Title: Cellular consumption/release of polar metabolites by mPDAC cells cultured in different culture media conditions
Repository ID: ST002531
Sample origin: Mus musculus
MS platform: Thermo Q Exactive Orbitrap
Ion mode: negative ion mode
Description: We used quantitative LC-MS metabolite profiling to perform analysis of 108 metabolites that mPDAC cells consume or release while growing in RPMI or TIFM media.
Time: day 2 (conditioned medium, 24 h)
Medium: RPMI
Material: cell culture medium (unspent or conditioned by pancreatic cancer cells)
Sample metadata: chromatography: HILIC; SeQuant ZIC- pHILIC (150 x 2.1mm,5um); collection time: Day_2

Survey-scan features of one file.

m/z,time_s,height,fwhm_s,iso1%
238.903,765,2.8e4,11,-
336.871,765,2.7e4,13,-
423.939,765,2.6e4,34,-
218.907,765,2.5e4,6,-
300.012,765,2.4e4,13,-
264.923,765,2.1e4,17,-
232.614,765,1.9e4,112,-
85.030,766,9.6e4,12,-
191.033,766,8.8e4,12,-
197.053,766,6.0e4,11,-
191.049,766,4.9e4,14,-
638.092,766,4.7e4,12,-
238.893,766,3.8e4,12,-
89.043,766,3.7e4,7,-
104.004,766,3.7e4,24,-
190.992,766,3.5e4,7,-
224.908,766,3.0e4,15,-
191.038,766,2.8e4,11,-
159.582,766,2.7e4,10,-
178.027,766,2.7e4,12,-
294.401,766,2.5e4,41,-
261.003,766,2.2e4,8,-
335.038,766,2.0e4,8,-
442.966,766,2.0e4,10,-
192.244,766,1.9e4,37,-
377.998,767,1.8e5,8,-
662.398,767,2.8e4,19,-
159.466,767,2.8e4,10,-
197.071,767,2.5e4,13,-
384.524,767,2.3e4,27,-
179.779,767,2.3e4,7,-
469.732,767,1.9e4,40,-
87.009,769,1.5e5,14,-
134.037,769,1.4e5,13,-
90.019,769,1.0e5,6,-
185.274,769,4.1e4,11,-
316.035,769,2.2e4,8,-
81.046,769,2.1e4,50,-
250.850,769,2.0e4,16,-
168.752,769,2.0e4,22,-
184.704,769,2.0e4,13,-
159.527,770,5.7e4,18,-
272.073,770,5.7e4,32,-
195.035,770,5.0e4,11,-
159.584,770,2.8e4,7,-
250.852,770,2.4e4,24,-
197.527,770,2.3e4,18,-
508.951,770,2.2e4,7,-
411.496,770,2.1e4,22,-
76.971,771,2.3e5,5,-
94.978,771,7.7e4,19,-
194.050,771,7.5e4,12,-
94.993,771,6.9e4,10,-
78.959,771,2.4e4,16,-
136.086,771,2.2e4,16,-
211.057,772,1.4e5,8,-
164.985,772,4.2e4,11,-
523.382,772,2.6e4,11,-
217.018,772,2.4e4,8,-
335.011,772,2.4e4,8,-
123.990,772,2.1e4,59,-
175.026,773,1.0e5,11,-
190.998,773,3.9e4,5,-
94.972,773,3.2e4,20,-
172.951,775,4.1e4,8,-
553.796,776,2.5e4,8,-
137.988,776,2.5e4,81,-
107.935,776,2.0e4,128,-
216.930,777,2.0e4,20,-
172.936,778,2.1e4,34,-
170.084,778,2.0e4,139,-
150.080,779,2.0e4,24,-
115.004,781,3.9e4,14,-
335.039,781,2.2e4,7,-
662.406,781,2.1e4,29,-
306.049,782,7.9e4,16,19
383.028,782,5.8e4,19,25
132.081,782,2.9e4,8,-
277.041,782,2.8e4,16,-
310.067,783,1.0e5,17,-
172.951,783,6.0e4,16,-
285.156,783,5.2e4,16,-
257.927,783,2.2e4,76,-
118.052,783,2.1e4,63,-
278.923,783,2.1e4,22,-
87.046,783,2.1e4,74,-
307.047,784,5.1e4,16,-
227.072,784,4.1e4,18,-
215.067,784,3.3e4,20,-
251.043,784,3.2e4,19,-
154.063,784,3.2e4,22,-
172.967,785,6.4e4,34,-
171.076,785,3.8e4,20,-
159.522,785,3.4e4,8,-
159.067,785,2.1e4,41,-
74.025,785,2.0e4,20,-
173.963,785,1.9e4,17,-
343.014,785,1.9e4,18,-
175.956,787,3.5e4,18,-
136.937,787,3.2e4,28,-
94.972,787,2.5e4,31,-
121.030,787,2.2e4,143,-
94.993,788,9.3e4,17,-
136.045,789,1.1e5,12,-
77.015,789,4.9e4,23,-
132.869,789,2.8e4,99,-
334.101,789,2.4e4,34,-
115.922,790,2.8e4,23,-
865.184,790,2.1e4,13,-
865.165,791,2.4e4,16,-
78.960,793,2.6e4,28,-
147.041,793,1.9e4,11,-
424.002,794,3.1e4,8,-
259.922,794,1.9e4,24,-
127.012,796,2.9e4,37,-
112.041,796,2.8e4,19,-
335.015,796,2.5e4,5,-
157.052,796,1.9e4,71,-
436.138,797,1.4e5,12,-
104.004,797,2.9e4,21,-
118.042,797,2.1e4,32,-
270.927,797,2.0e4,35,-
136.045,799,9.9e4,39,-
154.967,799,9.2e4,12,-
262.955,799,5.5e4,41,-
172.971,799,5.2e4,29,-
253.886,799,2.2e4,79,-
480.156,800,5.4e4,10,-
212.930,801,1.9e4,50,-
370.872,802,9.0e4,79,-
200.988,802,3.4e4,48,-
424.037,802,2.8e4,7,-
398.876,805,2.8e4,25,-
337.901,805,2.2e4,58,-
286.914,806,1.5e5,79,-
348.915,806,3.3e4,7,-
224.918,806,3.1e4,62,-
211.933,806,2.9e4,56,-
376.894,806,2.0e4,39,-
335.043,806,1.9e4,7,-
292.894,807,1.3e5,86,-
411.093,807,1.1e5,50,22
288.911,807,6.9e4,55,-
468.110,807,3.3e4,11,-
270.937,807,2.6e4,30,-
312.893,807,2.1e4,16,-
553.848,807,2.0e4,10,-
134.974,808,3.8e4,32,-
330.904,808,3.7e4,34,-
311.171,808,2.6e4,31,-
184.969,810,4.8e4,100,-
135.046,810,2.0e4,11,-
138.021,810,2.0e4,10,-
162.962,811,6.3e4,87,-
88.989,811,5.2e4,30,-
414.879,811,3.9e4,39,-
104.004,811,3.3e4,8,-
638.092,811,2.9e4,44,-
166.995,811,2.9e4,18,-
159.526,812,3.6e4,12,-
272.924,812,2.2e4,52,-
89.044,813,3.2e4,13,-
865.175,813,2.0e4,10,-
252.926,814,1.0e5,38,-
499.153,814,2.3e4,39,-
178.027,814,2.0e4,11,-
159.582,814,1.9e4,42,-
94.994,816,9.3e4,10,-
407.905,816,3.4e4,41,-
255.883,816,2.7e4,45,-
489.070,816,2.5e4,33,-
234.916,816,2.4e4,45,-
222.917,816,2.3e4,41,-
523.381,816,2.2e4,35,-
242.105,816,2.0e4,53,-
188.941,817,1.0e5,91,-
78.919,817,4.5e4,41,-
362.061,817,2.7e4,39,-
103.016,817,2.2e4,50,-
189.078,817,2.0e4,63,-
94.978,818,7.4e4,11,-
104.004,818,2.7e4,11,-
325.187,818,2.5e4,44,-
360.891,818,1.9e4,61,-
228.934,819,7.0e4,79,-
80.917,819,5.2e4,77,-
172.971,819,4.6e4,11,-
474.846,819,2.6e4,30,-
227.131,819,2.2e4,47,-
466.873,819,2.0e4,24,-
484.883,820,8.6e4,36,-
294.906,820,3.2e4,44,-
372.869,820,2.0e4,73,-
150.032,820,2.0e4,9,-
137.942,822,4.8e4,32,-
320.898,822,3.8e4,32,-
428.840,822,2.4e4,21,-
297.920,822,2.3e4,60,-
340.933,822,2.1e4,10,-
175.063,822,2.0e4,38,-
241.059,823,5.8e4,13,-
562.862,823,3.8e4,32,-
424.029,823,2.7e4,9,-
485.137,823,2.3e4,41,-
257.927,823,2.0e4,28,-
209.936,824,6.7e4,51,-
172.971,824,5.2e4,10,-
142.918,824,3.8e4,93,-
364.892,824,3.1e4,29,-
406.906,825,1.6e5,44,-
371.871,825,2.9e4,21,-
260.931,825,2.2e4,36,-
662.401,825,2.1e4,32,-
140.073,825,1.9e4,144,-
334.899,825,1.9e4,38,-
254.884,827,1.8e5,79,-
94.994,827,9.5e4,15,-
135.946,827,9.5e4,39,-
330.864,827,4.1e4,79,-
317.851,827,3.1e4,30,-
143.072,827,2.2e4,76,-
332.862,828,5.1e4,51,-
236.872,828,4.6e4,46,-
172.967,828,4.4e4,9,-
315.851,828,4.2e4,30,-
287.914,828,3.3e4,26,-
335.905,828,3.2e4,12,-
314.850,828,3.0e4,29,-
485.882,828,2.4e4,42,-
179.036,828,1.9e4,32,-
94.978,829,9.3e4,10,-
408.902,829,2.7e4,21,-
294.891,829,2.5e4,61,-
358.883,829,2.5e4,79,-
194.941,830,4.2e4,80,-
312.852,830,4.1e4,45,-
159.525,830,3.0e4,11,-
178.055,830,1.9e4,16,-
252.886,831,1.8e5,77,-
467.145,831,2.2e4,73,-
172.971,833,6.4e4,17,-
316.850,833,4.8e4,25,-
172.967,833,3.9e4,5,-
638.089,833,3.0e4,10,-
209.069,833,2.5e4,28,-
298.916,834,6.8e4,93,-
242.875,834,5.4e4,40,-
238.872,835,8.1e4,45,-
318.851,835,6.4e4,42,-
131.995,835,2.7e4,48,-
135.031,835,2.4e4,42,-
277.933,835,2.0e4,45,-
240.873,836,1.6e5,38,-
172.952,836,7.7e4,63,-
335.011,836,2.1e4,8,-
234.874,837,7.7e4,45,-
312.901,837,6.3e4,87,-
320.853,837,3.1e4,24,-
104.004,839,2.9e4,15,-
206.952,839,2.9e4,57,-
315.930,839,2.0e4,56,-
237.873,841,8.8e4,35,-
335.048,841,2.1e4,10,-
313.933,842,1.7e5,49,-
237.952,842,4.8e4,40,-
229.082,842,2.8e4,23,-
408.668,842,2.3e4,93,-
159.520,842,2.2e4,22,-
159.464,842,1.9e4,19,-
115.004,844,3.5e4,6,-
638.078,844,3.0e4,10,-
311.904,845,9.3e4,83,-
236.955,845,6.3e4,51,-
325.086,845,4.8e4,18,-
314.933,845,3.5e4,42,-
185.092,845,3.5e4,17,-
104.004,845,2.8e4,19,-
241.088,845,2.6e4,14,-
83.037,845,2.0e4,81,-
215.965,845,2.0e4,41,-
172.967,846,5.9e4,12,-
397.044,846,5.1e4,18,-
293.893,847,3.2e4,40,-
391.911,847,2.4e4,47,-
313.188,847,2.2e4,19,-
204.915,847,2.2e4,86,-
151.119,848,1.7e5,21,-
94.994,848,1.2e5,12,-
159.067,848,1.9e4,28,-
172.953,850,6.6e4,10,-
136.937,850,3.6e4,34,-
523.383,850,2.1e4,8,-
239.873,851,5.2e4,45,-
159.527,851,3.5e4,6,-
127.949,851,2.1e4,13,-
241.967,851,1.9e4,82,-
865.167,852,2.4e4,18,-
350.364,852,2.1e4,29,-
115.005,853,3.9e4,17,-
553.807,853,2.6e4,8,-
156.068,853,1.9e4,31,-
122.968,854,7.5e4,105,-
314.888,854,2.9e4,27,-
257.927,854,2.6e4,23,-
354.881,854,2.0e4,63,-
498.833,854,1.9e4,25,-
140.920,856,4.2e4,59,-
414.848,856,3.1e4,13,-
638.086,856,3.0e4,14,-
407.905,856,2.8e4,22,-
166.959,857,7.7e4,101,-
220.938,857,3.3e4,93,-
256.881,857,2.0e4,10,-
159.584,857,2.0e4,16,-
134.962,857,1.9e4,48,-
484.883,858,5.2e4,13,31
94.994,859,1.2e5,12,-
172.971,859,6.8e4,19,-
159.521,859,3.0e4,8,-
209.011,859,2.8e4,16,-
414.879,859,2.0e4,13,-
137.942,859,1.9e4,13,-
350.863,860,6.0e4,20,29
274.882,860,3.5e4,32,-
562.862,860,2.8e4,12,-
392.866,860,2.8e4,41,-
368.874,860,2.2e4,25,-
118.928,860,2.1e4,35,-
332.899,862,2.2e4,74,-
290.896,863,6.0e4,20,-
172.953,864,7.8e4,8,-
234.930,866,2.7e4,148,-
77.970,866,2.2e4,64,-
293.065,869,2.5e4,19,-
292.202,869,2.4e4,96,-
423.936,869,2.0e4,71,-
104.004,870,3.7e4,17,-
638.107,870,3.1e4,32,-
221.156,871,2.5e4,14,-
123.990,871,2.1e4,35,-
211.099,871,2.0e4,154,-
373.069,872,2.3e4,24,-
159.585,872,2.0e4,20,-
523.376,872,2.0e4,12,-
118.052,874,1.9e4,21,-
173.112,875,4.8e4,17,-
424.002,875,2.8e4,10,-
533.371,875,2.6e4,13,-
138.021,875,2.5e4,19,-
553.797,875,2.2e4,10,-
94.994,876,1.6e5,12,-
156.068,876,2.1e4,26,-
83.037,876,2.0e4,65,-
136.100,877,1.5e5,21,-
201.108,877,8.9e4,31,-
583.332,877,3.2e4,13,-
94.922,877,2.2e4,18,-
347.219,878,1.6e5,18,18
353.239,878,9.5e4,19,-
169.100,878,9.5e4,26,-
521.331,878,9.4e4,14,23
695.446,878,2.6e4,13,-
271.083,878,2.4e4,31,-
723.448,878,1.9e4,7,-
174.103,879,1.3e5,20,-
257.088,879,6.9e4,27,-
235.080,879,6.2e4,36,-
409.200,879,2.6e4,25,-
565.296,879,2.4e4,17,-
162.099,879,2.0e4,17,-
359.259,879,1.9e4,18,-
235.183,879,1.9e4,12,-
369.201,881,1.5e5,23,16
178.122,881,1.1e5,19,-
375.221,881,8.3e4,21,-
527.351,881,7.6e4,15,-
156.079,881,7.5e4,26,-
173.099,881,7.2e4,18,-
180.123,881,3.8e4,17,-
668.626,881,2.1e4,13,-
340.997,881,2.0e4,24,-
173.113,882,6.0e4,14,-
543.313,882,4.5e4,17,-
347.072,882,3.6e4,20,-
549.333,882,2.9e4,15,-
701.466,882,2.8e4,14,-
589.352,882,2.7e4,15,-
397.203,882,2.7e4,24,-
173.117,882,2.0e4,11,-
95.041,882,2.0e4,11,-
391.183,883,4.7e4,25,-
94.990,883,4.2e4,18,-
178.061,883,3.1e4,23,-
157.052,883,2.1e4,43,-
173.128,883,2.1e4,20,-
94.972,884,4.4e4,14,-
154.063,884,3.7e4,25,-
172.937,884,2.3e4,33,-
173.084,884,2.2e4,26,-
662.391,884,2.1e4,37,-
